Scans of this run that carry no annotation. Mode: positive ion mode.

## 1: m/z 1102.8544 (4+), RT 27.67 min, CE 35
486.3630 30
665.3519 43
666.4202 100
822.6719 31
980.4930 29
1020.1340 41
1044.6854 26
1057.7980 46
1076.7795 57
1084.6025 37
1172.4077 74
1190.1383 71
1233.8022 39
1239.8435 58
1282.6584 92
1331.6741 77
1369.3650 94
1412.0516 40

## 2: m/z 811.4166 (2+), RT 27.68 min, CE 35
665.9029 14
666.6308 8
679.8079 48
680.4826 42
722.7033 24
727.9570 9
736.3170 90
737.0045 100
737.8661 9
787.8698 20
788.6058 24
793.1876 14
801.7496 13
994.4999 9
1065.5178 8
1164.5769 28
1165.5347 16
1221.6210 13

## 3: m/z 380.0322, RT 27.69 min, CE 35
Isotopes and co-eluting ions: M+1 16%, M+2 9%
310.0533 2
311.9048 100
339.1594 1

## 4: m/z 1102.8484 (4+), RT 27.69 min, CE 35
665.4021 22
666.3403 26
822.7717 34
893.6180 25
971.2522 23
980.4794 45
1057.9594 36
1137.5837 58
1172.6588 72
1190.3688 61
1196.5564 34
1234.0334 64
1240.0975 38
1282.9932 75
1331.5267 42
1332.2847 22
1369.4366 75
1412.0986 100

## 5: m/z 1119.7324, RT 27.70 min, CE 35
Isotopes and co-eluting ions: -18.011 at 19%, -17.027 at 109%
677.2016 13
687.7363 12
707.0042 10
712.2281 9
728.5983 58
767.6000 9
805.4348 13
827.2552 21
885.3162 18
926.3311 26
938.3181 23
961.4210 18
985.5527 16
1030.2217 22
1031.7198 23
1069.0305 34
1095.4248 74
1104.2827 100

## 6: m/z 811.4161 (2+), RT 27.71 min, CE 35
665.8587 7
666.6037 9
680.1367 60
681.1060 9
722.6469 10
727.7650 5
736.6210 100
737.5053 18
787.8896 10
788.5970 14
793.2105 8
793.9451 4
994.4810 4
1065.5358 6
1066.4998 5
1164.5654 19
1165.5681 11
1221.5925 7

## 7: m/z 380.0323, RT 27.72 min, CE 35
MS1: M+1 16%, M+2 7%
310.1232 5
311.2497 19
312.0199 100
339.0127 1

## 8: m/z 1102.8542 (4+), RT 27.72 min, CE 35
486.2933 20
648.3693 27
665.2665 52
666.3904 100
822.6838 29
893.5526 21
980.3208 20
1044.4819 25
1057.7078 33
1084.6497 33
1172.5474 58
1190.0629 42
1233.6826 24
1239.8831 42
1282.4720 50
1331.4056 45
1369.2518 69
1411.9429 50

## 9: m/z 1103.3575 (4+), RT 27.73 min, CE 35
666.3541 20
971.2349 17
980.4849 29
981.5486 16
1020.1791 18
1058.0481 59
1076.8696 21
1137.8081 63
1143.6576 19
1172.7750 84
1190.5027 64
1196.5659 19
1234.0469 30
1240.2246 81
1283.0035 99
1332.0331 80
1369.7233 100
1412.4515 83

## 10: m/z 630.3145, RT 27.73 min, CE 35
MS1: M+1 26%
450.2536 28
494.2073 100
549.4271 1
580.0883 2
586.4218 2

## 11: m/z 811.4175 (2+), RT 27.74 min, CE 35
666.0962 21
680.0754 90
680.9323 15
722.3622 12
722.9738 14
736.3373 91
736.9873 100
737.8994 8
788.1589 30
793.5487 13
794.4623 7
801.6310 11
1065.6007 14
1066.6260 8
1164.5828 28
1165.6541 21
1221.6367 13
1222.6442 7

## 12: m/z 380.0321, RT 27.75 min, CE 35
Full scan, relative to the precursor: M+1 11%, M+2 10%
310.1713 2
311.9062 100
339.0344 1

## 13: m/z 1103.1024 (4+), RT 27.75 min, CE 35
666.3521 61
822.7367 41
980.4806 37
981.4441 21
1020.1537 31
1057.8829 86
1076.7904 30
1137.6277 59
1172.5299 100
1190.3115 73
1196.4454 27
1233.7062 38
1234.4247 36
1240.0322 51
1282.7736 94
1331.7612 72
1369.5392 96
1412.2499 87

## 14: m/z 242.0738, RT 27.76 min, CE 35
80.8975 13
102.0499 27
126.0619 9
149.0817 16
170.1459 9
177.9264 9
197.9605 12
198.9871 9
201.0091 45
203.8784 9
205.1412 10
206.2164 24
219.1148 14
221.0449 7
222.2169 19
224.1554 100
228.1931 11
232.8434 25

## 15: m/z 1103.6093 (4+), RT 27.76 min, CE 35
971.4991 25
980.5022 29
981.5399 20
1020.5950 34
1057.9976 48
1077.1672 39
1137.8474 64
1167.0146 19
1173.0358 72
1190.4635 59
1196.5499 23
1234.3840 31
1240.3237 58
1282.7859 67
1283.4167 63
1331.9877 52
1369.8990 100
1412.5453 95

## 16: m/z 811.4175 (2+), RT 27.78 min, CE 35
666.0783 13
680.0822 45
681.0463 12
722.3945 8
723.1024 7
727.6923 4
736.6016 100
737.4868 24
787.8787 10
788.6195 11
793.2361 7
794.1126 6
994.4880 4
1065.5353 6
1164.5045 14
1165.5410 10
1221.6552 6
1222.6545 4

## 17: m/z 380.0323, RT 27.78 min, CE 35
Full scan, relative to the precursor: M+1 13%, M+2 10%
309.9632 1
311.2593 10
311.9631 100

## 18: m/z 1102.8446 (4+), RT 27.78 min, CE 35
486.2411 14
647.3341 14
648.3777 25
665.1850 52
666.3491 100
980.4424 21
1019.9677 22
1044.5308 26
1057.9148 17
1084.6173 39
1137.4778 25
1172.4178 14
1190.1531 15
1233.8862 14
1282.5905 42
1331.6230 21
1369.1915 30
1412.0004 24

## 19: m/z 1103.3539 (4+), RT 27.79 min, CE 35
666.3201 30
822.4509 22
893.5131 18
971.5198 18
980.4827 32
1020.2230 30
1057.9596 48
1077.2046 27
1137.8706 52
1166.7798 22
1172.7278 78
1190.4504 70
1233.9696 25
1240.1084 57
1282.7653 100
1331.9620 36
1369.5673 95
1412.2704 60

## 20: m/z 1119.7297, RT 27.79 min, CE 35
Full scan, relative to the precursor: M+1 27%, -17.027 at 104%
540.9434 10
609.2018 11
621.0088 18
659.0650 9
733.6877 20
825.5634 11
863.5748 18
957.3125 17
981.5638 5
1028.5861 48
1056.9998 38
1076.6875 28
1084.2826 100
1087.4456 14
1092.5554 59
1101.2817 26
1104.5840 84

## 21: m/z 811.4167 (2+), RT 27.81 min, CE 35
666.0995 13
679.9073 29
680.5473 26
722.3552 9
722.9667 6
727.7733 5
736.5726 100
737.5131 22
787.8373 11
788.5843 12
793.1301 6
802.0051 4
994.4392 4
1065.4529 7
1164.4905 17
1165.5696 11
1221.5978 5
1222.6555 5

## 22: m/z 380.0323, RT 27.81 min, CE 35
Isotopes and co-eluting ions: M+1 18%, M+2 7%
310.1489 3
311.9425 100
339.1348 1

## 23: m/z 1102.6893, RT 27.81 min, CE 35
339.2691 6
391.2628 7
485.3299 25
486.3104 17
514.2498 6
607.2596 11
647.2825 32
648.2444 20
665.2604 100
666.3339 70
822.6381 9
892.3994 8
970.7498 8
1020.0013 9
1043.6730 9
1044.3926 15
1083.6239 16
1084.5287 22

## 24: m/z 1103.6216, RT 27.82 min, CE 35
563.3500 25
665.1874 20
666.3295 39
691.4807 20
822.5377 34
823.3090 37
893.4600 34
894.3284 15
922.1057 17
971.2626 33
980.4803 73
981.4980 31
1020.2314 59
1058.0197 100
1058.6884 27
1063.7573 21
1077.0696 94
1085.5811 16

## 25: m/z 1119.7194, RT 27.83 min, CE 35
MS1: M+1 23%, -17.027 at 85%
339.1433 9
478.3857 22
578.5836 17
760.3489 31
776.4103 100
841.3400 23
853.2084 12
903.2675 46
981.0939 18
988.3015 38
1020.2711 43
1037.5328 24
1087.3752 11
1090.9619 83
1097.8499 34
1101.3464 73
1104.4829 16

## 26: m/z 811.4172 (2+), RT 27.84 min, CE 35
666.0698 12
680.0978 56
681.0623 10
722.3644 6
723.1759 10
728.0740 5
736.5821 100
737.5169 22
788.1717 24
789.0656 6
793.1155 4
793.8193 5
801.7082 4
1065.5549 9
1066.5416 5
1164.5574 14
1165.6033 12
1221.5848 7

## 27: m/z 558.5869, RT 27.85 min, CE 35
231.0676 2
343.1371 3
360.2849 3
360.9514 5
456.4750 12
462.4144 78
465.4713 6
466.0938 7
471.7005 100
479.9115 1
502.8143 2
503.4771 19
509.3618 7
510.0867 2
537.3765 5
543.2209 2
546.2886 5
546.9526 26

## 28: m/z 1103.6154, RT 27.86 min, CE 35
486.2383 13
647.6818 13
665.4251 20
666.4033 36
667.3553 18
691.3322 20
790.1802 18
822.6517 37
823.4902 23
893.4318 20
894.4584 14
980.5194 43
981.5300 30
995.4581 19
1020.3850 46
1058.0883 100
1058.7561 23
1077.2404 74

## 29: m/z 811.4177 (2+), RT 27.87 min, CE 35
665.7894 7
666.5991 6
680.1152 44
681.0145 10
722.6538 12
728.3912 4
736.6000 100
737.4824 16
787.8449 10
788.6170 9
793.2250 8
801.8107 7
1065.5649 5
1066.5032 4
1164.5074 15
1165.5573 9
1221.6174 6
1222.6287 4

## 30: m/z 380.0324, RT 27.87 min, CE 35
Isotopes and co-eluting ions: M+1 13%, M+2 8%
309.9953 2
311.1624 14
311.9988 100
338.9748 2

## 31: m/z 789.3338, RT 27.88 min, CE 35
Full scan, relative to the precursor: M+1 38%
620.2872 1
621.1608 1
622.2115 1
634.2504 4
666.2286 11
667.2100 2
668.2488 1
721.2213 1
739.2135 5
757.2686 100
771.1839 1

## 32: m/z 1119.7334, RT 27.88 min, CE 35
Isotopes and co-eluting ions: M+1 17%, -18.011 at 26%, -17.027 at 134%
534.7921 13
621.0774 19
634.2437 3
740.4003 4
750.5520 9
789.7114 8
837.4824 13
907.2677 8
954.6508 26
988.0109 21
1025.7368 12
1057.5604 10
1061.3235 40
1079.1162 6
1091.6124 6
1094.9561 100

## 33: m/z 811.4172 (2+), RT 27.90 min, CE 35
666.0228 18
680.1207 67
680.8939 14
722.4158 9
723.1958 8
727.6502 7
736.3404 76
737.0109 100
788.1595 26
789.1341 8
793.2336 14
801.7543 9
1065.5049 12
1066.5098 7
1164.5386 21
1165.5703 16
1221.6309 10
1222.6680 9

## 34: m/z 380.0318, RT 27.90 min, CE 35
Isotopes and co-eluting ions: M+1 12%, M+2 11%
310.0115 3
311.2826 18
312.0236 100
339.1399 1

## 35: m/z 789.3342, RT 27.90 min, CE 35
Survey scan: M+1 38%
620.3932 1
621.2709 2
634.2113 5
666.1976 11
667.2288 1
739.3186 5
757.2097 100
771.2282 1

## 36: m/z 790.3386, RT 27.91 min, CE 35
621.2404 2
634.2159 5
635.2637 2
666.2574 13
667.2487 4
668.2440 1
721.2233 1
739.2798 4
740.3580 2
757.2743 100
758.2023 34

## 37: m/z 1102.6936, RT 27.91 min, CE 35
339.2901 8
391.3008 7
485.3150 24
486.2939 24
598.6768 6
607.2642 13
647.3277 32
648.3638 22
665.2950 100
666.3351 72
834.3541 7
892.3405 10
893.3024 7
971.2993 11
1043.4617 12
1044.5378 19
1083.5391 12
1084.5454 33

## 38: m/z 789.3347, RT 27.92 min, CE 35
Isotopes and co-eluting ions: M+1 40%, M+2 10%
620.5453 1
621.2565 1
634.1913 6
666.1866 12
667.1932 1
739.3101 4
757.2552 100
771.3583 1

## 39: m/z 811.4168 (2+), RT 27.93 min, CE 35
666.0984 13
679.8723 27
680.5517 27
722.6241 14
727.9550 4
736.5879 100
737.4883 18
788.1295 17
788.9106 4
793.5671 9
801.8187 7
994.4180 3
1065.4567 7
1066.5568 4
1164.4941 18
1165.5773 9
1221.6027 7
1222.6340 5

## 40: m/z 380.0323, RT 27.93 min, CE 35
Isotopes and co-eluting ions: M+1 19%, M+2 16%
310.1382 5
311.2818 21
312.0115 100
339.0935 1

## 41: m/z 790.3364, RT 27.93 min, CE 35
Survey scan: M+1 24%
620.2417 1
621.1798 2
634.2051 5
635.2954 3
666.2327 12
667.2593 7
721.3754 1
739.3126 4
740.2834 3
757.2822 100
758.2416 53
771.3286 1

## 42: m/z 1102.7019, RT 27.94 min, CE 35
391.3802 6
485.3600 17
486.3143 19
607.3317 13
608.3629 6
647.2704 26
648.3356 20
665.3018 100
666.3517 66
834.5640 6
892.4830 14
893.5254 7
970.7206 10
971.6281 6
1043.4656 15
1044.4998 14
1083.5474 16
1084.6328 32

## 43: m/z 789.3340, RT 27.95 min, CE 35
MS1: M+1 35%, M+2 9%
620.4072 1
634.2392 5
666.2211 12
739.2447 5
757.1939 100
771.3215 1

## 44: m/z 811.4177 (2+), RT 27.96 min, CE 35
665.8143 8
666.5536 8
680.0709 49
681.0367 9
722.6365 12
727.7154 4
736.5576 100
737.5065 16
788.1138 18
789.0594 4
793.6050 8
994.4540 5
1065.4512 7
1066.5276 4
1164.5416 16
1165.5554 11
1221.5979 6
1222.6964 5

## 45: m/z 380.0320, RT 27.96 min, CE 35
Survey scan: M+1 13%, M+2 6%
310.1268 2
311.9052 100
339.1154 1

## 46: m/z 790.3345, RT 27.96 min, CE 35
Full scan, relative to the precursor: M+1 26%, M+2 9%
593.3703 1
620.3233 1
621.3135 2
622.3212 1
634.1804 5
635.1961 4
666.2128 14
667.2616 8
739.3281 4
740.3265 4
757.2718 100
758.2364 75
771.3715 1
772.3120 1

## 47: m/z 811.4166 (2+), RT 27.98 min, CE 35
666.0422 18
679.8462 44
680.6063 40
722.6609 15
727.7964 7
736.3741 87
737.1609 100
788.0831 23
789.0132 7
793.1456 10
793.9990 5
801.6861 9
1065.5172 11
1066.4541 7
1164.5847 31
1165.6024 15
1221.5615 10
1222.6149 8

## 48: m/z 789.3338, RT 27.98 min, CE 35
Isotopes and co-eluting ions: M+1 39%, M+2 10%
620.2842 1
621.1492 1
634.2022 6
666.2408 12
721.2878 1
739.2481 5
757.2286 100

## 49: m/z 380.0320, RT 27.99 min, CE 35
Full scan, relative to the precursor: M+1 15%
309.9555 3
311.8557 100
339.1396 1

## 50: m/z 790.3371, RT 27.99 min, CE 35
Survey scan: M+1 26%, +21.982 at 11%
594.2823 1
621.2635 1
622.2300 2
634.2313 5
635.2574 3
666.2175 12
667.2346 7
739.3272 4
740.3670 3
757.2935 100
758.2419 62
771.2939 1
772.3970 1

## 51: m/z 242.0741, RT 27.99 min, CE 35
140.0534 5
157.1239 11
171.1142 4
172.1596 10
173.8422 4
197.1406 32
201.1821 59
204.0791 66
206.0160 38
207.2262 31
213.0614 9
214.0538 25
218.7831 9
221.9853 14
223.2576 57
224.0820 100
225.1681 40
227.1189 4

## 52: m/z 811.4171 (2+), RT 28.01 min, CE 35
666.0314 13
680.0785 48
680.9912 10
722.6313 12
727.6230 4
736.5591 100
737.5806 22
787.8908 10
788.6630 14
793.1722 8
794.1266 5
801.7197 7
1065.4482 6
1066.5548 4
1164.5376 19
1165.5592 9
1221.5173 6
1222.5109 3

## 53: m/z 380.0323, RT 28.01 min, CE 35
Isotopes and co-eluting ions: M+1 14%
311.9162 100
339.0587 1

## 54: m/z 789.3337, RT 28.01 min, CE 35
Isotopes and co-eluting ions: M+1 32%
621.1983 1
622.1816 1
634.3130 5
666.2130 12
721.2137 1
739.3671 4
757.2606 100
771.3486 1

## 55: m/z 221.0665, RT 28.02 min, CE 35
70.9474 5
114.1543 13
147.0198 7
149.1370 18
161.8516 12
164.0314 10
175.0319 81
177.1137 100
179.0403 18
180.0825 33
189.7950 5
193.0062 72
200.0170 34
203.0716 31
205.0944 9
206.2007 27
210.9748 10
217.0395 5

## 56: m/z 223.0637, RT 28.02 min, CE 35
207.0313 100
209.0364 7

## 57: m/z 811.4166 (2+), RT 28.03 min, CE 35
665.7958 4
666.4631 7
679.8454 26
680.4840 30
722.6544 10
727.6530 4
736.5771 100
737.4910 20
787.8845 9
788.5670 8
793.1722 7
793.9454 4
801.8424 7
1065.4822 8
1164.5391 16
1165.5612 10
1221.5908 5
1222.6318 5

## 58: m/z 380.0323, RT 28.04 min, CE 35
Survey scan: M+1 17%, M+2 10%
310.0621 1
311.9122 100
339.1394 1

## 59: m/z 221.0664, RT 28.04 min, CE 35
112.1175 8
114.0011 8
133.0559 6
147.1581 17
150.9795 6
160.9354 10
175.0366 29
177.0487 100
178.9905 17
190.1857 19
191.1224 6
193.0918 98
195.1782 7
203.0680 67
206.1665 21
207.0070 8
211.7605 22
217.0443 7

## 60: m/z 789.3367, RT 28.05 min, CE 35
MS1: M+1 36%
593.4354 1
594.3551 1
620.2158 1
621.1971 2
634.3116 5
666.2278 11
667.1488 1
739.3118 5
753.4193 1
757.2454 100
771.3391 2

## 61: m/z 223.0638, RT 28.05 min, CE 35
207.0431 100
208.9605 7

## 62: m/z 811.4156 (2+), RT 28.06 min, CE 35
665.7918 7
666.4895 6
679.8211 23
680.5361 29
722.3898 8
723.2166 7
727.5591 4
736.6094 100
737.5374 15
788.0803 20
788.9910 4
793.2437 7
801.7104 5
994.4205 4
1065.4541 7
1164.5526 15
1165.5868 10
1221.5659 6

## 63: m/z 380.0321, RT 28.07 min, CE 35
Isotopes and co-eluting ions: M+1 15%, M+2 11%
310.1622 2
311.3067 11
311.9717 100
339.1794 1

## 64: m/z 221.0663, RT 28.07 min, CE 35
112.0655 30
114.0742 48
143.9597 32
147.1132 64
161.0855 12
164.0616 9
165.0965 8
175.0387 64
177.0257 100
179.1875 12
180.0745 14
188.9502 11
191.0534 19
193.0979 48
199.9957 31
203.2529 54
206.0575 22
212.1631 15

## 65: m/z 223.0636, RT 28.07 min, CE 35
207.0638 100
209.0274 7

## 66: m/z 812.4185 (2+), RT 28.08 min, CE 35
666.7859 10
679.8343 5
680.7467 39
681.6015 10
723.3527 15
728.6486 5
736.2676 8
737.3038 100
738.1143 22
788.8228 18
789.5988 9
794.1480 9
803.0174 6
1066.6748 5
1067.6956 4
1165.5641 9
1166.5129 12
1223.5372 5

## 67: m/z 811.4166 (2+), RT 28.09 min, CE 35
666.1882 12
680.0471 49
681.0339 8
722.6230 14
727.6106 5
736.5886 100
737.5834 18
788.0485 21
792.9284 4
793.5698 6
801.7726 6
994.4711 4
1065.5066 8
1066.5312 4
1164.5651 15
1165.5652 11
1221.5632 7
1222.7039 5

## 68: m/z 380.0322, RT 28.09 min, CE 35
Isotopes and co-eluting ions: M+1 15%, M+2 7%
310.0842 2
311.2466 14
311.9606 100
339.0252 1

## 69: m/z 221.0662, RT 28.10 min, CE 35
112.1175 48
114.0992 61
123.0031 9
144.1067 56
147.1364 86
150.0396 11
164.0061 24
165.0618 19
175.0619 90
176.9627 100
180.1726 15
189.1601 11
190.1191 18
191.0452 18
192.9813 61
200.2095 19
203.1472 81
206.1526 13

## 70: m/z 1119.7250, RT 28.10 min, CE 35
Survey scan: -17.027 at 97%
813.3395 16
904.9287 12
1071.7515 23
1073.1396 31
1074.7744 44
1093.9292 100

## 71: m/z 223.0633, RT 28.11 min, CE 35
207.0570 100
209.0762 8

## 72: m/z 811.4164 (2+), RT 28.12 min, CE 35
666.0831 12
680.0772 48
681.0072 8
722.6520 14
723.5637 4
736.5919 100
737.5453 14
788.0649 16
789.0648 6
793.6426 7
801.7403 6
994.4998 4
1065.5000 6
1066.5177 4
1164.5579 16
1165.6213 10
1221.6003 6
1222.6088 3

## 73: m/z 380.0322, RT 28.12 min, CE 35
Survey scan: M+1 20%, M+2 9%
310.0087 1
311.8896 100
339.0084 2

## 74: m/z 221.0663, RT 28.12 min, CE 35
114.0360 41
144.1218 50
147.1135 75
149.1308 8
164.1756 6
174.9558 100
177.1098 91
179.1075 17
180.0735 14
185.0436 8
191.0451 11
193.0270 61
195.0592 8
200.1255 29
203.0522 48
204.9939 6
206.2078 24
208.9191 12

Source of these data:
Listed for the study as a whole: Allium tuberosum, Allium fistulosum x Allium tuberosum, Allium fistulosum, blank sample
Instrument: LTQ-FT (Thermo Fisher Scientific)
Sample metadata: organism: Allium tuberosum; cultivar: Kinumidori; tissue: leaf
Project: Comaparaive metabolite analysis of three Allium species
